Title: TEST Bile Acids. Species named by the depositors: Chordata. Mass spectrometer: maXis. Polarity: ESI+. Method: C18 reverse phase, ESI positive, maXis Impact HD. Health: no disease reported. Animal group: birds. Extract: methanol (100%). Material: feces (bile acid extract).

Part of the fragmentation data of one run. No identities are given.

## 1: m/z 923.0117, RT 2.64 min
[226.0280, 5]|[279.0937, 3]
[301.0733, 100]|[302.0735, 18]
[303.0714, 7]|[304.0677, 2]
[319.0828, 3]|[923.0145, 53]

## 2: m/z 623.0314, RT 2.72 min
[289.9433, 5]|[291.9390, 4]
[331.9544, 8]|[351.9601, 7]
[353.9557, 4]|[393.9705, 19]
[413.9775, 11]|[415.9724, 13]
[455.9873, 17]|[457.9863, 6]
[475.9940, 19]|[477.9890, 34]
[478.9889, 4]|[540.0067, 98]
[541.0085, 12]|[558.0153, 32]
[559.0192, 4]|[623.0306, 100]

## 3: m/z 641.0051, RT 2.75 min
[228.0006, 10]|[455.9836, 10]
[463.2815, 10]|[518.0079, 10]
[567.7196, 11]|[602.0219, 100]
[603.0167, 17]|[641.0076, 27]

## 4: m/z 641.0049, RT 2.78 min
[317.1094, 8]|[502.8566, 8]
[557.9229, 7]|[582.0172, 11]
[602.0258, 100]|[603.0201, 14]
[641.0021, 21]

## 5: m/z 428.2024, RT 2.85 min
[104.1082, 29]|[124.9987, 8]
[170.0630, 4]|[184.0728, 100]
[185.0734, 9]|[186.0748, 4]
[255.1608, 4]|[256.1017, 6]
[283.1089, 6]|[428.2044, 10]

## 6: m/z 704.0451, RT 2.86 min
[185.1331, 5]|[420.0547, 6]
[431.1112, 5]|[602.0187, 12]
[644.0148, 100]|[645.0140, 17]
[657.9608, 5]

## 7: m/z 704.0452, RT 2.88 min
[281.0969, 5]|[395.0116, 6]
[602.0199, 18]|[622.0200, 7]
[644.0110, 100]|[645.0080, 11]

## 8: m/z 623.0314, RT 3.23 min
[289.9446, 5]|[331.9543, 10]
[351.9601, 6]|[353.9550, 4]
[393.9707, 19]|[395.9646, 4]
[413.9763, 13]|[415.9736, 11]
[455.9862, 18]|[457.9832, 7]
[475.9933, 23]|[477.9895, 38]
[540.0053, 99]|[541.0096, 10]
[558.0160, 32]|[623.0317, 100]

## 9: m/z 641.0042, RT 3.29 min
[124.0002, 10]|[324.1620, 11]
[383.9327, 9]|[445.1985, 11]
[539.9925, 9]|[582.0244, 11]
[602.0221, 100]|[603.0360, 22]

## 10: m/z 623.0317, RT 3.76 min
[269.9367, 5]|[289.9416, 6]
[291.9381, 4]|[331.9530, 11]
[351.9606, 8]|[353.9547, 4]
[393.9699, 22]|[395.9639, 4]
[413.9765, 15]|[415.9730, 15]
[455.9863, 19]|[457.9832, 6]
[475.9936, 24]|[477.9883, 36]
[478.9892, 4]|[540.0059, 100]
[541.0093, 12]|[558.0165, 34]
[559.0206, 4]|[623.0319, 100]

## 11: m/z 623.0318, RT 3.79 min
[287.9454, 4]|[289.9440, 5]
[291.9394, 4]|[331.9527, 11]
[333.9473, 4]|[351.9597, 8]
[353.9555, 5]|[373.9636, 4]
[393.9701, 22]|[413.9763, 15]
[415.9716, 13]|[455.9865, 18]
[457.9844, 5]|[475.9945, 22]
[477.9883, 38]|[478.9882, 5]
[540.0055, 100]|[541.0073, 10]
[558.0157, 35]|[623.0310, 95]

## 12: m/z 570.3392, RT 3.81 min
[104.1079, 20]|[105.1137, 2]
[125.0012, 4]|[184.0723, 100]
[185.0755, 4]|[412.2091, 7]
[413.2202, 2]|[452.2360, 3]
[516.1893, 11]|[517.1893, 3]
[534.1908, 5]|[534.3190, 4]
[552.3273, 6]|[570.3415, 4]

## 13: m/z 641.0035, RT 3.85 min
[184.0697, 20]|[224.0929, 10]
[281.1423, 10]|[299.0153, 10]
[333.0521, 11]|[554.2399, 16]
[602.0159, 100]|[639.1740, 11]

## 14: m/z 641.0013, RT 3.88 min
[184.0722, 43]|[343.1721, 14]
[554.2428, 15]|[602.0259, 100]
[603.0204, 33]|[622.0386, 21]

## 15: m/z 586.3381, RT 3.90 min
[104.1067, 15]|[124.9979, 5]
[127.0632, 5]|[137.0612, 5]
[184.0733, 100]|[185.0765, 9]
[222.0889, 6]|[258.1104, 11]
[291.1307, 5]|[299.1169, 9]
[312.1195, 6]|[381.2817, 6]
[558.0145, 26]|[586.3370, 7]

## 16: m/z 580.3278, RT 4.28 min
[120.0804, 3]|[125.0012, 2]
[145.1027, 3]|[148.0052, 100]
[149.0083, 3]|[150.0010, 6]
[184.0731, 50]|[185.0772, 5]
[226.1180, 2]|[339.1435, 3]
[378.1664, 3]|[400.2923, 4]
[401.2930, 7]|[418.2003, 3]
[429.0251, 3]|[437.3042, 5]
[452.2441, 2]|[506.3215, 3]
[516.3142, 2]|[526.2933, 67]
[527.2999, 23]|[528.3036, 7]
[529.2910, 3]|[544.3033, 13]
[545.2990, 4]|[546.3101, 3]
[560.2688, 5]|[562.3070, 8]
[578.3026, 2]

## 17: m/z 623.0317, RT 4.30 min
[269.9357, 4]|[287.9477, 4]
[289.9428, 6]|[290.9296, 4]
[329.9586, 4]|[331.9530, 10]
[351.9592, 9]|[353.9538, 5]
[373.9670, 5]|[393.9704, 21]
[413.9770, 15]|[415.9719, 13]
[455.9872, 20]|[457.9850, 7]
[475.9930, 20]|[477.9890, 37]
[478.9855, 4]|[540.0056, 100]
[541.0086, 12]|[558.0161, 34]
[623.0317, 97]

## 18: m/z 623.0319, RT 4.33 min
[274.9319, 4]|[287.9459, 5]
[289.9430, 6]|[290.9280, 5]
[291.9396, 4]|[329.9583, 4]
[331.9550, 12]|[333.9497, 4]
[351.9601, 9]|[353.9540, 5]
[373.9645, 5]|[393.9703, 22]
[395.9665, 5]|[413.9763, 15]
[415.9713, 16]|[455.9869, 20]
[457.9813, 6]|[475.9931, 23]
[477.9884, 41]|[478.9874, 4]
[540.0055, 100]|[541.0093, 13]
[558.0166, 34]|[559.0178, 5]
[623.0316, 96]

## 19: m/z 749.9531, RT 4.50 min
[339.2691, 3]|[464.2819, 100]
[465.2854, 29]|[466.2841, 9]
[482.2923, 12]|[483.2959, 3]
[500.3024, 2]

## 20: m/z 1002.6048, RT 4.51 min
[339.2678, 2]|[464.2820, 100]
[465.2852, 34]|[466.2834, 10]
[482.2924, 15]|[483.2961, 5]
[500.3033, 3]

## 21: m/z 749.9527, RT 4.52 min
[339.2674, 4]|[464.2818, 100]
[465.2854, 29]|[466.2840, 8]
[482.2916, 12]|[483.2955, 4]
[500.3019, 2]

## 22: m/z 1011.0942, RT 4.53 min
[464.2818, 96]|[465.2856, 27]
[466.2851, 7]|[482.2926, 38]
[483.2963, 12]|[484.2912, 4]
[486.2636, 3]|[500.3019, 18]
[501.3091, 5]|[504.2733, 8]
[505.2798, 3]|[522.2851, 100]
[523.2880, 30]|[524.2883, 9]
[999.5991, 11]|[1000.6053, 6]
[1001.5978, 3]

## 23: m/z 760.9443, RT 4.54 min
[148.0039, 3]|[201.1654, 2]
[208.0651, 2]|[339.2725, 3]
[464.2821, 100]|[465.2855, 31]
[466.2830, 9]|[467.2808, 2]
[482.2925, 16]|[483.2976, 4]
[486.2639, 25]|[487.2685, 8]
[488.2697, 3]|[504.2747, 32]
[505.2746, 11]|[522.2855, 68]
[523.2892, 23]|[524.2856, 8]

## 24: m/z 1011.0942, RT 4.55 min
[464.2819, 89]|[465.2845, 24]
[466.2833, 6]|[482.2923, 41]
[483.2968, 12]|[484.2942, 4]
[486.2672, 4]|[500.3047, 16]
[501.3107, 6]|[504.2757, 9]
[505.2775, 4]|[522.2857, 100]
[523.2886, 29]|[524.2885, 9]
[525.2839, 3]|[999.6016, 9]
[1000.5963, 6]|[1001.6054, 3]

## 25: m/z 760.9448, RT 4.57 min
[148.0025, 3]|[184.0730, 3]
[201.1620, 3]|[288.1210, 2]
[339.2663, 3]|[464.2823, 100]
[465.2867, 26]|[466.2858, 10]
[482.2921, 15]|[483.2982, 6]
[486.2632, 30]|[487.2669, 9]
[488.2623, 2]|[500.3052, 2]
[504.2746, 31]|[505.2763, 11]
[506.2699, 3]|[522.2855, 64]
[523.2896, 20]|[524.2835, 7]
[525.2803, 2]

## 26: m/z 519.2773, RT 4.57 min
[126.0211, 6]|[148.0040, 50]
[149.1328, 2]|[161.1329, 4]
[163.1490, 3]|[175.1488, 4]
[189.1651, 3]|[201.1636, 10]
[202.1673, 2]|[208.0627, 8]
[215.1771, 5]|[288.1235, 3]
[302.1379, 2]|[314.1452, 3]
[321.2575, 5]|[339.2660, 13]
[354.1799, 2]|[361.2479, 3]
[382.2045, 3]|[464.2818, 61]
[465.2861, 23]|[466.2820, 8]
[486.2647, 100]|[487.2655, 11]
[502.2291, 25]|[503.2328, 10]
[504.2754, 23]|[505.2658, 2]

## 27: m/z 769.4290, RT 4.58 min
[184.0735, 4]|[201.1591, 2]
[339.2664, 6]|[464.2824, 100]
[465.2848, 32]|[466.2799, 10]
[482.2918, 4]|[486.2658, 14]
[487.2677, 5]|[502.2282, 7]
[504.2766, 20]|[520.2381, 2]
[522.2832, 56]|[523.2870, 13]
[524.2866, 4]|[544.2678, 5]

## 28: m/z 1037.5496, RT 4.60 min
[419.3383, 4]|[450.1980, 4]
[464.2809, 36]|[465.2842, 13]
[466.2794, 8]|[482.3021, 12]
[483.2981, 8]|[484.2944, 4]
[486.2663, 11]|[500.2992, 7]
[504.2708, 6]|[522.2866, 100]
[523.2909, 20]|[524.2862, 6]
[533.2921, 3]|[538.2575, 6]
[544.2640, 14]|[545.2634, 10]
[818.3666, 4]|[965.4932, 17]
[966.5088, 19]|[967.4998, 8]
[983.5114, 6]|[984.5409, 7]
[985.5111, 4]|[1000.8555, 4]
[1001.5402, 7]|[1002.5126, 4]
[1003.5538, 4]|[1019.5256, 6]
[1020.5488, 6]|[1021.5517, 6]
[1022.5732, 7]|[1037.5381, 6]

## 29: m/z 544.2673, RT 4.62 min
[126.0226, 4]|[145.0993, 2]
[183.1167, 2]|[184.0730, 8]
[227.1811, 5]|[236.0938, 3]
[241.1899, 3]|[253.1951, 6]
[365.2868, 3]|[382.2036, 2]
[405.3098, 2]|[461.3285, 3]
[480.9853, 2]|[490.2955, 13]
[491.3185, 2]|[502.2348, 3]
[518.2300, 2]|[524.2311, 2]
[526.2556, 2]|[538.2354, 3]
[544.2667, 100]

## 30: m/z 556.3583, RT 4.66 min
[104.1081, 19]|[126.0204, 13]
[163.1119, 8]|[184.0742, 100]
[185.0715, 6]|[213.1634, 8]
[241.1986, 7]|[248.0982, 7]
[250.1121, 14]|[254.2095, 8]
[255.2113, 15]|[267.1750, 7]
[281.2271, 6]|[299.1098, 6]
[302.1402, 7]|[379.3020, 22]
[380.3051, 8]|[456.3213, 6]
[459.3054, 6]|[464.2779, 7]
[473.3301, 6]|[474.3348, 7]
[475.3373, 66]|[476.3369, 28]
[477.3455, 6]|[493.3434, 6]
[504.3110, 61]|[505.3278, 10]
[518.2001, 49]|[519.2111, 18]
[520.2014, 11]|[536.2123, 15]
[538.2137, 7]|[538.2614, 9]
[539.2601, 7]|[556.3633, 10]

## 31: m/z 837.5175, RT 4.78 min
[379.2981, 5]|[504.3132, 100]
[505.3168, 34]|[506.3161, 10]
[522.3248, 63]|[523.3273, 20]
[524.3256, 6]|[540.3350, 19]
[541.3383, 6]|[542.3386, 2]
[558.3448, 7]|[559.3461, 2]

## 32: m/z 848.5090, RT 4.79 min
[379.2995, 4]|[504.3131, 83]
[505.3179, 30]|[506.3120, 8]
[522.3259, 54]|[523.3253, 22]
[524.3273, 7]|[526.2988, 6]
[527.3046, 2]|[540.3319, 19]
[541.3395, 4]|[544.3024, 9]
[558.3417, 6]|[559.3505, 3]
[562.3174, 21]|[563.3264, 10]
[564.3139, 3]|[580.3269, 100]
[581.3298, 37]|[582.3329, 11]
[583.3262, 4]|[596.2953, 2]
[612.2569, 3]|[808.0036, 5]

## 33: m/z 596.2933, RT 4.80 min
[104.1076, 1]|[148.0005, 2]
[184.0728, 3]|[253.1915, 1]
[281.2316, 1]|[394.2073, 1]
[426.2169, 1]|[504.3136, 1]
[526.2986, 2]|[527.2996, 1]
[542.2621, 2]|[543.2706, 1]
[544.2767, 1]|[544.3187, 1]
[558.2365, 2]|[560.2762, 3]
[561.2838, 1]|[562.3281, 1]
[565.3192, 1]|[576.2468, 1]
[577.2437, 1]|[578.2800, 14]
[579.2853, 4]|[580.2975, 2]
[594.2606, 1]|[596.2926, 100]

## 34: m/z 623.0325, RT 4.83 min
[289.9427, 5]|[291.9409, 4]
[329.9592, 4]|[331.9544, 9]
[351.9599, 7]|[353.9556, 4]
[393.9709, 19]|[413.9758, 13]
[415.9736, 12]|[455.9887, 17]
[457.9830, 6]|[475.9942, 19]
[477.9891, 35]|[478.9882, 4]
[540.0061, 90]|[541.0082, 12]
[558.0159, 30]|[559.0217, 4]
[623.0314, 100]

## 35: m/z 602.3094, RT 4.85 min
[104.1015, 7]|[148.0058, 7]
[177.1143, 8]|[184.0723, 52]
[245.0819, 11]|[257.1093, 6]
[378.1878, 6]|[408.7362, 5]
[600.3048, 15]|[602.3090, 100]

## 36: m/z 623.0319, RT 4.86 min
[289.9420, 6]|[329.9574, 4]
[331.9539, 10]|[333.9497, 4]
[351.9599, 6]|[373.9639, 4]
[393.9710, 15]|[395.9641, 4]
[413.9763, 12]|[415.9727, 12]
[455.9875, 18]|[457.9811, 5]
[475.9938, 21]|[477.9894, 33]
[540.0057, 100]|[541.0090, 13]
[558.0161, 31]|[559.0202, 4]
[623.0322, 96]

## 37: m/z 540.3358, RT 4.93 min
[104.1083, 15]|[126.0237, 18]
[145.1000, 5]|[159.1183, 7]
[161.1323, 5]|[173.1307, 5]
[174.1373, 5]|[175.1158, 4]
[177.1280, 3]|[184.0740, 100]
[185.1346, 4]|[197.1355, 4]
[199.1476, 4]|[201.1666, 3]
[209.1306, 5]|[215.1413, 4]
[215.1805, 5]|[241.2003, 4]
[250.1057, 7]|[251.1791, 4]
[253.1890, 4]|[269.1888, 8]
[297.2200, 5]|[351.3024, 4]
[377.2778, 5]|[379.2955, 13]
[380.3047, 4]|[395.2969, 11]
[396.2997, 5]|[397.3111, 12]
[398.3075, 4]|[457.3339, 5]
[503.3038, 5]|[504.3106, 5]
[520.3353, 7]|[522.3246, 10]

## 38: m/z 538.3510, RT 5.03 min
[104.1068, 7]|[124.9989, 5]
[126.0217, 6]|[131.0835, 2]
[145.0993, 2]|[159.1166, 3]
[173.1279, 2]|[184.0741, 100]
[185.0761, 8]|[199.0350, 3]
[199.1491, 5]|[213.1708, 3]
[253.2054, 3]|[255.2121, 2]
[379.2973, 2]|[397.3129, 18]
[398.3161, 4]|[415.3234, 2]
[504.3051, 5]|[520.3356, 12]
[521.3400, 3]|[522.3242, 5]
[535.3378, 2]

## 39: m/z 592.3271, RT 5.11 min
[148.0047, 100]|[149.0043, 5]
[150.0032, 3]|[166.0139, 2]
[398.2759, 4]|[399.2744, 4]
[418.2769, 2]|[430.2039, 2]
[504.2947, 2]|[524.2789, 47]
[525.2814, 16]|[526.2799, 5]
[542.2927, 27]|[543.2943, 10]
[544.2974, 3]|[558.2374, 5]
[559.2486, 3]|[560.3017, 11]
[561.3037, 5]|[573.2751, 4]
[576.2530, 2]

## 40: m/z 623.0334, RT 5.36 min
[287.9472, 4]|[289.9434, 5]
[291.9396, 4]|[329.9565, 4]
[331.9531, 11]|[333.9477, 5]
[351.9594, 8]|[373.9620, 4]
[393.9695, 21]|[395.9688, 4]
[413.9777, 15]|[415.9716, 13]
[455.9871, 18]|[457.9834, 8]
[475.9940, 20]|[477.9903, 39]
[478.9871, 5]|[540.0059, 100]
[541.0097, 11]|[558.0163, 29]
[623.0319, 99]
